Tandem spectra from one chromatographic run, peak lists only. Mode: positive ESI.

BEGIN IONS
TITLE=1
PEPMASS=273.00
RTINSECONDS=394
86.0585 39
214.9921 31
255.1580 100
END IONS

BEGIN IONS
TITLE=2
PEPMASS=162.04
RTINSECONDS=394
70.0639 10
71.9240 3
73.0289 100
82.0123 11
89.9392 9
115.9654 9
116.0701 49
END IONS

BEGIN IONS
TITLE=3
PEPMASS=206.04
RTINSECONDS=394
104.0561 14
118.0623 29
119.0694 21
120.0756 14
130.0635 12
131.0691 32
132.0786 34
133.0841 100
160.0939 28
179.0901 17
END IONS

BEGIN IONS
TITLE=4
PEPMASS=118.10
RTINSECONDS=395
55.9336 30
56.0515 4
58.0655 100
59.0733 27
59.9286 5
71.9288 20
72.9378 62
89.9397 18
91.0526 6
91.0593 5
END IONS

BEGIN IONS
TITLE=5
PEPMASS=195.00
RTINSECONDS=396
69.0714 31
149.0960 46
163.0687 84
177.0993 100
END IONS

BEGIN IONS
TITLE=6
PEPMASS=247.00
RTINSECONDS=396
116.0589 13
173.0678 11
174.0521 21
175.9852 16
184.1316 87
202.0482 17
202.1452 100
206.0091 23
229.0710 12
230.0003 18
END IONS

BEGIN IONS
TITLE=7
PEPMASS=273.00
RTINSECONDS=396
96.9724 9
120.9734 41
125.0036 12
148.9721 23
152.9998 27
171.0083 14
188.0106 10
196.9895 100
197.0102 10
214.9989 95
END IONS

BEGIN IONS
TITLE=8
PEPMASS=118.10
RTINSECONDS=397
55.9348 24
58.0650 100
59.0727 21
59.9308 5
71.9273 26
72.9368 81
76.9301 10
89.0395 14
89.9394 15
91.0552 34
END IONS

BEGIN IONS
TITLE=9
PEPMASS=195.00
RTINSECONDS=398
67.0568 25
77.0401 30
93.0706 29
107.0864 47
121.0672 76
121.0817 25
149.1032 56
152.0605 28
163.0761 100
177.0896 41
END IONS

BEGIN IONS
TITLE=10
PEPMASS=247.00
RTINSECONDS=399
124.0910 21
145.0876 68
173.0670 12
191.0702 78
229.0947 100
END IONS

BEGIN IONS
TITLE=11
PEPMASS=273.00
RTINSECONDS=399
96.9776 20
120.9725 52
125.0044 36
152.9997 37
171.0103 45
183.0374 28
196.9911 100
205.0824 27
214.9969 28
215.0062 60
END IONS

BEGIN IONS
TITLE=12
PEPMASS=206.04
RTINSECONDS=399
104.0636 15
118.0631 66
130.0628 100
131.0705 25
132.0827 25
133.0837 57
144.0792 35
160.0930 52
170.0617 24
192.9885 15
END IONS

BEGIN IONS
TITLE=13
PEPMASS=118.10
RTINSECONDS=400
55.9334 19
56.9401 3
58.0649 100
59.0715 31
59.9288 6
71.9280 23
72.9360 60
89.9387 25
91.0511 7
100.9456 3
END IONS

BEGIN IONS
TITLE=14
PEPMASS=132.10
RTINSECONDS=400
72.9350 78
73.9353 23
77.0375 27
86.0950 31
89.9427 38
90.9044 100
90.9428 21
115.0542 18
117.0610 34
130.0634 36
END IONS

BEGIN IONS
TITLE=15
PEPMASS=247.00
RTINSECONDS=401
206.0090 100
END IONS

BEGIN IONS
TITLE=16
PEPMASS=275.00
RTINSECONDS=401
157.9689 21
181.0500 100
181.0625 67
185.9701 45
229.1644 25
257.1261 79
END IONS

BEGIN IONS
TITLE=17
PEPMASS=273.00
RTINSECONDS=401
72.9366 60
120.9745 46
141.9777 17
150.9070 51
179.0312 75
196.9893 78
205.0836 100
END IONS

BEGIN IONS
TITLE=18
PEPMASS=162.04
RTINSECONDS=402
51.0233 3
70.0673 4
73.0280 35
77.0377 13
91.0502 3
103.0530 25
116.0712 20
120.0799 100
133.0576 3
134.0682 6
END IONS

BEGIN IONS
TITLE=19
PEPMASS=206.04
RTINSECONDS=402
115.0531 26
117.0563 20
118.0643 66
130.0644 100
132.0798 17
143.0712 15
146.0586 25
160.0752 26
170.0607 33
188.0704 34
END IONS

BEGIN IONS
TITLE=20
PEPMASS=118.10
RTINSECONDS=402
55.9321 18
58.0653 100
59.0728 27
59.9285 3
65.0397 4
71.9292 22
72.9369 56
76.9331 3
89.9387 19
91.0535 9
END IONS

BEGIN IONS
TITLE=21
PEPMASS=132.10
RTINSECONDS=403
55.9345 15
62.9296 33
71.9295 39
72.9342 34
73.9357 33
89.9361 16
90.9025 100
90.9395 30
113.9559 23
130.0672 26
END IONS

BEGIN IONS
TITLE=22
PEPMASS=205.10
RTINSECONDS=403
77.0373 6
103.0512 7
118.0655 5
119.0701 5
130.0643 100
131.0661 12
132.0783 21
146.0566 6
149.0763 7
187.0298 6
END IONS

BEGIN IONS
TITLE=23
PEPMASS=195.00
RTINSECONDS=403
108.0526 11
109.0623 21
121.0242 34
131.0694 18
149.0263 12
149.0832 100
153.0682 76
163.0730 78
167.0854 26
END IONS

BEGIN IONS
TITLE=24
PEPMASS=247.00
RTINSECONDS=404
128.8675 25
134.9719 6
184.1382 15
206.0105 24
229.1025 100
229.1323 25
END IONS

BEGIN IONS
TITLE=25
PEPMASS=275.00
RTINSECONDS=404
99.0148 22
117.0624 95
130.0737 100
185.9595 30
END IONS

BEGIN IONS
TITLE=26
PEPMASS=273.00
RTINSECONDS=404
77.0359 27
91.0519 45
120.9792 17
135.0818 55
154.9989 58
196.9913 44
199.0860 66
214.9945 69
215.0062 69
255.1167 100
END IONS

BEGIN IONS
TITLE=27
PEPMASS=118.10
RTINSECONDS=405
55.9355 9
57.8884 2
58.0650 100
59.0728 24
59.9298 3
71.9290 32
72.9361 52
76.9293 11
89.9408 10
91.0510 5
END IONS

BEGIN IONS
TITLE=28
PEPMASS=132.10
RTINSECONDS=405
55.9326 40
62.9323 33
71.9284 61
72.9339 89
73.9380 65
90.9010 100
90.9413 13
103.9585 14
104.0576 20
113.9576 24
END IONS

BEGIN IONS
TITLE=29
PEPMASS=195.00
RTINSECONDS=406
91.0591 17
131.0952 63
149.0751 100
149.0880 33
149.1371 22
163.0747 46
177.0919 54
END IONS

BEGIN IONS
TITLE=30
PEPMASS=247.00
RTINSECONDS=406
91.0557 32
158.0813 28
176.0665 29
229.1296 17
229.1638 100
END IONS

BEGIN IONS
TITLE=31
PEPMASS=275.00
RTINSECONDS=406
98.9717 21
122.9730 46
142.9664 30
170.9599 16
170.9956 30
184.9797 23
198.9889 29
216.9999 100
217.0140 30
273.0295 21
END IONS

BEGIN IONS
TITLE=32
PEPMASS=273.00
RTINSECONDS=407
120.9751 27
124.9980 10
136.9665 6
148.9716 19
153.0104 11
158.9886 7
171.0087 31
196.9902 100
214.9998 78
233.0142 20
END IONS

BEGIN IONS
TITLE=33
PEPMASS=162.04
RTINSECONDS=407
55.9318 4
70.0658 18
73.0278 100
103.0546 3
116.0730 16
121.0466 7
132.0799 6
134.0623 14
144.0429 4
162.0433 6
END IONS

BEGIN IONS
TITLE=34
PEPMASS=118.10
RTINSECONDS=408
55.9346 25
56.9429 5
58.0649 100
59.0741 23
71.9295 28
72.9375 58
89.9392 25
91.0563 4
END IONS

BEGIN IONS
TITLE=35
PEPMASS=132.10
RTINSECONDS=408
55.9341 24
61.9251 8
71.9281 9
72.9342 42
72.9418 25
73.9376 46
89.9401 16
90.9025 100
90.9427 7
113.9572 27
END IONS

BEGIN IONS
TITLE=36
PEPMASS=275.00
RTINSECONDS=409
84.9587 54
163.0826 100
215.8272 86
273.0264 65
END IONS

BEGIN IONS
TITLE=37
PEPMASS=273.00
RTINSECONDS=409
55.9386 21
73.0758 6
84.9620 13
128.9859 32
144.0784 17
183.0326 58
188.0073 29
196.9871 100
END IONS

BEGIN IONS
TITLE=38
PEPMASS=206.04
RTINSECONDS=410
91.0566 27
115.0590 23
118.0663 16
118.0734 23
119.0679 24
130.0705 33
146.0611 35
160.0945 9
188.0647 74
189.0723 100
END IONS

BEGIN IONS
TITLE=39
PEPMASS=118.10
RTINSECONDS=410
55.9342 16
56.9425 3
57.9380 3
58.0649 100
59.0725 30
71.9290 17
72.9363 52
76.9323 3
89.9384 11
END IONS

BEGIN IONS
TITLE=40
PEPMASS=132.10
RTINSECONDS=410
55.9335 12
62.9275 21
71.9300 17
72.9370 35
73.9370 24
90.9029 100
90.9405 22
103.9502 5
115.0560 6
117.0543 10
END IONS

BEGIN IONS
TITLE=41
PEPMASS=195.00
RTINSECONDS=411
89.0447 21
117.0269 31
136.0434 20
136.0993 20
145.0248 34
145.0374 21
149.0576 28
163.0703 22
177.0543 100
177.0890 45
END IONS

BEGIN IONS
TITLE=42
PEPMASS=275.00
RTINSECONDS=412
69.0449 37
153.0859 18
163.0703 75
189.0057 61
229.0381 100
END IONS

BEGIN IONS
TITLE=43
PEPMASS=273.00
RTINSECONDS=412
72.9360 14
95.0467 5
105.0664 11
130.0882 12
140.9939 6
169.0528 14
209.0894 23
211.0504 15
227.0385 100
227.1335 94
END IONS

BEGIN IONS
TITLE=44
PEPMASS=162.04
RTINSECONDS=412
55.9365 5
70.0668 9
72.9354 7
73.0278 100
89.9403 8
113.9752 11
116.0654 13
116.0742 21
146.0958 12
END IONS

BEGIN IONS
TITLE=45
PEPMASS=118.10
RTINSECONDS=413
55.9355 25
56.9432 5
58.0648 100
59.0732 31
59.9300 4
71.9287 31
72.9360 68
76.9324 11
89.9399 16
91.0580 5
END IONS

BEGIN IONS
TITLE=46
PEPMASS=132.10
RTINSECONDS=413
55.9335 17
62.9272 7
71.9275 18
72.9354 47
73.9403 21
89.9395 13
90.9028 100
90.9406 18
103.9538 12
117.0694 7
END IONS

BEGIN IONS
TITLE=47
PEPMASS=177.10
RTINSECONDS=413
55.9343 31
77.0378 22
91.0515 35
94.8973 48
105.0693 34
121.0259 27
121.0430 27
135.9279 91
149.0210 100
158.9535 31
END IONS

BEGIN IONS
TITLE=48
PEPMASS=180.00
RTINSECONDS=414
120.9529 100
END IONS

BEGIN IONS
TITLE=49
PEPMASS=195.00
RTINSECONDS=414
79.0524 38
91.0590 27
115.0522 15
131.0876 57
135.0426 25
135.0840 25
163.0749 100
167.1093 18
177.0536 38
177.0893 19
END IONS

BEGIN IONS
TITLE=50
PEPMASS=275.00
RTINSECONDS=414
130.0654 78
135.0860 48
175.0878 82
233.1261 16
257.1354 100
END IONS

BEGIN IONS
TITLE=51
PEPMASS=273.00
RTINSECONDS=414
130.0657 24
144.0448 63
211.0730 30
213.0556 46
227.0508 31
255.0572 100
END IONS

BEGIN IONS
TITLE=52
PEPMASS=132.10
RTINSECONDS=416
55.9336 29
62.9281 12
71.9300 15
72.9317 47
73.9365 17
89.9410 25
90.9029 100
90.9381 15
90.9468 6
103.9572 7
END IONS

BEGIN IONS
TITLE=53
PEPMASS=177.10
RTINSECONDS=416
55.9348 24
72.9358 51
77.0381 13
91.0565 24
94.8980 12
117.9360 42
121.0339 14
131.0833 10
131.0957 20
149.0228 100
END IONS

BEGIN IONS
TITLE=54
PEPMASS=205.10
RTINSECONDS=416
91.0532 19
115.0558 21
130.0615 22
130.9249 52
132.0838 80
146.0584 100
149.0240 20
159.0906 74
170.0569 25
188.0707 71
END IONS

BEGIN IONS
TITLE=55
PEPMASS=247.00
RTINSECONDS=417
80.9625 15
130.0662 14
146.0557 26
159.0902 56
161.9956 48
170.9979 11
188.0694 99
201.1028 100
201.1293 24
229.1426 19
END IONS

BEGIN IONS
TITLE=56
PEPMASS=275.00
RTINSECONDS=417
96.9563 25
142.9652 63
144.9804 23
152.9913 48
156.9796 56
158.9935 73
168.9909 25
174.0813 34
243.0096 100
257.0685 51
END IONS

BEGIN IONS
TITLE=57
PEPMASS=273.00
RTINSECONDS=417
72.9393 20
109.9728 19
116.9614 38
141.0007 22
158.9733 85
159.0101 34
183.0038 39
186.9658 100
243.0273 18
255.0324 85
END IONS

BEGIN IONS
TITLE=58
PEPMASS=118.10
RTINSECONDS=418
55.9347 12
58.0658 100
59.0737 28
71.9289 28
72.9376 74
76.9292 2
76.9333 8
76.9373 2
89.9392 16
END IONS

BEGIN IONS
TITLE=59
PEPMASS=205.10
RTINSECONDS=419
107.0876 18
115.0530 32
130.0634 68
132.0784 100
143.0838 14
144.0784 14
146.0571 82
149.0256 22
159.0910 30
188.0701 16
END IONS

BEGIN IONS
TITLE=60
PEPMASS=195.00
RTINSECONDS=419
56.9660 10
95.0472 17
103.0567 5
108.9957 19
121.0628 39
152.9853 100
163.0753 23
163.0833 6
170.9970 17
END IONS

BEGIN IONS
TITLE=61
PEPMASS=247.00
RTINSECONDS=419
130.0650 95
131.0509 24
146.0632 38
152.9817 26
159.0879 39
159.0942 39
170.9987 82
188.0786 100
201.1023 45
205.1056 15
END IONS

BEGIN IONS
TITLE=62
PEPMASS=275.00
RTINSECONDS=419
97.0642 27
140.9874 89
152.9801 39
153.0620 28
158.9957 100
168.9895 29
187.0224 25
243.0165 71
273.0202 33
273.0316 30
END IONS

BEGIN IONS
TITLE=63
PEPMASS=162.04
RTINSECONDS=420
55.9356 7
57.9326 2
70.0677 7
73.0279 100
98.9618 6
116.0708 32
144.0701 8
END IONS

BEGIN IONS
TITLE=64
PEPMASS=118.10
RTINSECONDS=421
55.9337 20
56.9426 5
58.0651 100
59.0734 29
59.9298 5
71.9293 34
72.9367 78
76.9309 14
89.9377 13
END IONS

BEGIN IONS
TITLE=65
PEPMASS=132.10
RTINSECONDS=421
55.9337 24
61.9305 8
62.9305 13
71.9278 21
72.9298 9
72.9377 34
73.9350 26
89.9392 12
90.9024 100
90.9440 44
END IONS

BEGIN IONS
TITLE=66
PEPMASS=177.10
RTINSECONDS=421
55.9344 11
72.9354 25
77.0369 41
94.8943 8
100.9534 23
115.0506 12
117.9315 13
135.9269 78
149.0223 100
158.9606 45
END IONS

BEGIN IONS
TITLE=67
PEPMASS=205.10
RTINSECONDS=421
79.0536 9
103.0576 21
117.0681 23
118.0619 23
130.9259 6
132.0838 63
146.0578 41
159.1055 13
188.0706 100
END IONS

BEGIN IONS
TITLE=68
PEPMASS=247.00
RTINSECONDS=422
159.0957 98
161.9985 33
165.0690 100
187.0911 35
188.0684 71
END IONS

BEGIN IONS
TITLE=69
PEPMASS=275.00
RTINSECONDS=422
79.0605 14
153.0531 100
158.9863 82
201.0616 46
END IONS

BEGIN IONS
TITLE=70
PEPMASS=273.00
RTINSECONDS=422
72.9357 13
98.9495 20
144.0451 18
164.8714 32
183.0165 7
183.0547 20
186.9628 34
211.0539 100
254.8664 31
255.0421 90
END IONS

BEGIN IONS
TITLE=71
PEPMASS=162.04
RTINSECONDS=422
57.9357 8
70.0675 9
72.9353 6
73.0284 100
89.0405 2
116.0553 9
116.0718 19
131.9830 6
END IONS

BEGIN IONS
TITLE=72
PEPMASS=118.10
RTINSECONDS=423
55.9343 18
57.9322 3
58.0657 100
59.0728 36
65.0442 3
71.9294 30
72.9366 69
89.9393 19
91.0506 9
91.0567 18
END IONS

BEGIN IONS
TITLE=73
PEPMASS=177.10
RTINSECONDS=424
55.9342 100
65.0390 37
72.9385 62
93.0326 65
94.9000 51
96.9617 48
114.9835 74
131.0899 45
135.9259 46
149.0235 80
END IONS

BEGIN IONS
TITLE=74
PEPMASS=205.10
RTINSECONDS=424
93.0667 11
103.0515 56
115.0516 19
117.0596 13
130.9221 13
130.9350 13
141.0645 21
144.0876 100
188.0636 32
205.0972 37
END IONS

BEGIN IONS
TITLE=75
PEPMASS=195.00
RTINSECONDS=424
79.0512 71
121.0773 26
131.0877 45
135.0930 41
136.0468 27
136.1016 27
149.0938 29
150.1183 43
163.0750 100
177.0912 47
END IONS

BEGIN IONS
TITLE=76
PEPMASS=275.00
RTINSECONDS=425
113.9430 75
201.0750 100
257.1130 38
END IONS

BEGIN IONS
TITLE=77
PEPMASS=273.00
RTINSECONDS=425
144.0382 26
155.9914 27
156.0317 48
193.0404 18
197.0917 18
202.0310 18
211.0517 100
232.0412 39
255.0293 27
255.0620 20
END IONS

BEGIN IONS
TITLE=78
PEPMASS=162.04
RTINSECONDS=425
55.9329 4
70.0647 17
72.9331 5
72.9419 5
73.0277 100
89.9414 12
116.0687 34
131.9890 6
134.0664 6
144.0775 2
END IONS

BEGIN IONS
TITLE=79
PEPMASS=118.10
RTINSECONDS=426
55.9343 20
58.0648 100
59.0726 24
65.0395 11
71.9275 24
72.9362 64
76.9309 6
89.9386 22
90.0457 7
91.0531 36
END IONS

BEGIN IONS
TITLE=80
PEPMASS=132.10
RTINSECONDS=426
55.9341 32
62.9282 23
71.9299 21
72.9244 12
72.9355 59
73.9424 29
89.9418 30
90.9041 100
92.0573 33
113.9554 24
END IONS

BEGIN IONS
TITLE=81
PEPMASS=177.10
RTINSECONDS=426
55.9338 19
65.0404 17
67.0490 21
72.9364 22
72.9430 18
94.8995 54
118.0870 14
121.0252 28
135.9261 49
149.0222 100
END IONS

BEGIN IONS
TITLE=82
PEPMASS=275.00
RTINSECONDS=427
55.9348 25
85.0329 7
153.0568 18
170.9897 29
171.0607 39
181.0547 100
257.1095 48
257.1232 48
END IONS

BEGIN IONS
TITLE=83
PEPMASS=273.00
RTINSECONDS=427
123.0428 33
134.9840 42
144.0414 47
155.0734 41
193.0280 100
202.0269 56
205.0692 28
211.0465 100
227.0322 30
255.0322 99
END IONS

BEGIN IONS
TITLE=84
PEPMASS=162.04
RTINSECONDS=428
55.9339 4
57.9346 7
70.0634 12
71.9304 10
72.9359 13
73.0278 100
89.9366 9
90.9481 7
116.0634 15
116.0759 5
END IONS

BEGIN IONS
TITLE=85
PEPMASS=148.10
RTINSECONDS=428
61.9264 100
END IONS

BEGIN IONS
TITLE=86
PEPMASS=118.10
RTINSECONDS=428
55.9345 25
57.8884 7
58.0647 100
59.0732 30
59.9301 5
71.9288 26
72.9370 88
89.9397 20
100.9415 11
END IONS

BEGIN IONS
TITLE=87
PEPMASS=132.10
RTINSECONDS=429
55.9340 26
62.9291 11
71.9281 22
72.9361 59
73.9372 46
89.9408 10
90.9023 100
90.9369 13
90.9479 9
103.9528 20
END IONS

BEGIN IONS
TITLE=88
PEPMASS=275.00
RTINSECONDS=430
55.9381 8
93.0330 11
153.0534 23
181.0595 10
185.9671 15
187.0810 23
257.0446 100
257.0621 27
257.1248 30
257.1354 24
END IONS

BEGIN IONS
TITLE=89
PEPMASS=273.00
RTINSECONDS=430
123.0447 25
134.9874 29
144.0420 18
155.9880 6
169.0506 26
170.0671 26
179.0291 13
211.0412 7
211.0480 40
255.0336 100
END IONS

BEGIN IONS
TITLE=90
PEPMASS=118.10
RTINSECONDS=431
55.9345 26
56.9413 2
58.0648 100
59.0731 27
59.9284 2
71.9301 35
72.9364 82
76.9299 10
89.9398 25
100.9398 3
END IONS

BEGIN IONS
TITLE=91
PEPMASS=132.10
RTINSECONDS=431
55.9334 17
55.9450 3
61.9281 8
62.9307 14
71.9299 26
72.9343 53
73.9379 6
89.9387 22
90.9030 100
90.9415 12
END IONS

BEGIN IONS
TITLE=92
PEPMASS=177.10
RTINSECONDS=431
55.9339 18
72.9376 33
94.9001 23
115.0573 26
117.9299 36
121.0280 26
135.9241 59
135.9374 31
149.0191 100
149.0951 18
END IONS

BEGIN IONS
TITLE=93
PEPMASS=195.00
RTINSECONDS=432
77.0381 46
79.0526 46
93.0718 88
95.0803 25
121.0661 14
135.0407 91
135.1170 30
153.0932 48
163.0757 100
177.0919 52
END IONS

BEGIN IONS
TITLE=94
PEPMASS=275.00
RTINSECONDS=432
55.9329 49
125.0969 25
127.0543 25
128.0658 50
215.9745 32
231.0979 100
233.9865 34
256.9811 35
257.0377 35
257.0535 35
END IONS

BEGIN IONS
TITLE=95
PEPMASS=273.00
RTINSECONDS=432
144.0452 37
144.0810 8
168.8690 36
193.0448 38
195.0002 10
211.0541 100
237.1463 21
254.8641 44
255.0445 99
END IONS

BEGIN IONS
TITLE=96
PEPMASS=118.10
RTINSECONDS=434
55.9328 13
58.0643 100
58.9456 3
59.0717 17
59.0866 3
59.9290 6
71.9284 43
72.9364 63
76.9319 10
89.9392 21
END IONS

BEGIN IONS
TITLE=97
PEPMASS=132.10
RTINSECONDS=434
55.9337 17
56.9375 13
71.9247 11
72.9303 13
72.9372 41
73.9364 14
90.9014 100
90.9410 9
113.9515 8
114.9634 8
END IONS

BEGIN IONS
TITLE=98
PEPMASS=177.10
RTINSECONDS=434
55.9330 45
56.9420 43
65.0378 31
71.9273 27
72.9336 60
94.9044 24
121.0317 35
128.9507 61
135.9249 78
149.0231 100
END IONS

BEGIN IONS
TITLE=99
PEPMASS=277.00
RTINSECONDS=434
173.8590 100
END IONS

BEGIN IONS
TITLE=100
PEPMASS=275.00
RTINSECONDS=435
91.0551 93
135.0448 57
173.9586 65
181.0834 33
185.0904 100
END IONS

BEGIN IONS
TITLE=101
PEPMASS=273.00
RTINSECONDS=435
120.8882 20
144.0404 33
144.0526 11
171.0645 24
193.0449 26
211.0500 100
227.0368 14
255.0401 59
END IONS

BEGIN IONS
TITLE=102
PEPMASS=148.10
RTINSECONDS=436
148.0356 17
148.0767 100
END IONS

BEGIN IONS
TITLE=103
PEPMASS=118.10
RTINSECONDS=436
55.9347 18
57.9330 5
58.0650 100
59.0725 22
71.9294 31
72.9362 79
76.9294 4
89.9387 17
91.0524 4
END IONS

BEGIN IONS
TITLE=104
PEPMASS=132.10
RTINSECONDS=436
51.0221 9
55.9333 38
62.9276 24
71.9300 24
72.9346 45
73.9391 30
90.9033 100
90.9380 12
103.9553 11
113.9541 46
END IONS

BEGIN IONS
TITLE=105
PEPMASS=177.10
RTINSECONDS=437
55.9332 61
65.0369 17
72.9382 70
84.9684 13
94.8969 27
96.9595 50
131.0873 23
149.0161 17
149.0251 100
158.9612 17
END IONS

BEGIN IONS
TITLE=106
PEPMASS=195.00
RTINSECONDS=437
55.0192 19
136.0456 61
149.0831 32
149.0977 64
152.0640 97
163.0751 100
177.0525 35
177.0882 35
END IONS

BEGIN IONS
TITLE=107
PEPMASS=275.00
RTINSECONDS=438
197.9512 100
230.0519 81
END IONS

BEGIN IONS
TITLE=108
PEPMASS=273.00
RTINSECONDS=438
193.0399 44
207.0074 61
211.0556 100
231.8378 32
255.0513 34
END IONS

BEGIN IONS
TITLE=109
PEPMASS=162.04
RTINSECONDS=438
55.9366 3
57.9401 12
70.0679 5
73.0274 100
116.0703 43
134.0526 7
134.0638 20
144.0648 11
146.0967 5
147.1042 15
END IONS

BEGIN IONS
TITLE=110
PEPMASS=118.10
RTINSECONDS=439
55.9335 21
58.0652 100
59.0734 27
71.9298 30
72.9375 84
76.9340 8
89.9408 17
100.9431 6
END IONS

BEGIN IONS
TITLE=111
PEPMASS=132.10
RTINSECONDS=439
55.9342 25
71.9288 15
72.9362 41
73.9370 18
78.0433 19
86.0984 12
90.9025 100
90.9437 26
103.0540 25
104.0591 52
END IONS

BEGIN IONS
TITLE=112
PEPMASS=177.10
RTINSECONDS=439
55.9321 41
56.9430 30
65.0411 24
91.0560 36
94.8933 25
94.9051 42
96.9657 25
121.0287 33
149.0262 100
158.9584 25
END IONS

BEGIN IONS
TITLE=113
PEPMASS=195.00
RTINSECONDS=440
55.9366 49
79.0598 87
93.0719 50
121.0704 100
131.0874 45
132.9046 75
135.0760 75
149.0909 32
149.1160 48
163.0737 33
END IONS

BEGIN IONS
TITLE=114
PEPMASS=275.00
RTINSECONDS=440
71.9263 30
72.9354 30
199.0271 100
257.1146 85
END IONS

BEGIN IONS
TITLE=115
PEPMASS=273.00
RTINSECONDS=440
211.0440 100
END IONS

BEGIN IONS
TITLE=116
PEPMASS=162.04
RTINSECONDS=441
55.9339 10
70.0672 22
71.9249 3
73.0282 100
116.0714 41
131.9908 7
134.0625 12
END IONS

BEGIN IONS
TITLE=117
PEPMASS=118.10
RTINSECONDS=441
55.9341 23
58.0651 100
59.0740 19
59.9318 5
71.9290 30
72.9365 60
76.9332 6
89.9391 29
100.9306 6
END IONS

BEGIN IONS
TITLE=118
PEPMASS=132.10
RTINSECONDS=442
55.9332 15
71.9289 18
72.9355 54
73.9373 28
77.0384 25
78.0415 44
89.9392 30
90.9034 100
90.9388 14
104.0558 65
END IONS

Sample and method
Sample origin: Mus musculus
MS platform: ABI Sciex 5600 TripleTOF
Preparation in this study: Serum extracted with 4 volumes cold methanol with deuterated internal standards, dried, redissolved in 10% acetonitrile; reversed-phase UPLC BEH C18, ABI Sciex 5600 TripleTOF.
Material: serum
Treatment: none (chow diet)
Genotype: Ahr heterozygous (Ahr+/-)
Run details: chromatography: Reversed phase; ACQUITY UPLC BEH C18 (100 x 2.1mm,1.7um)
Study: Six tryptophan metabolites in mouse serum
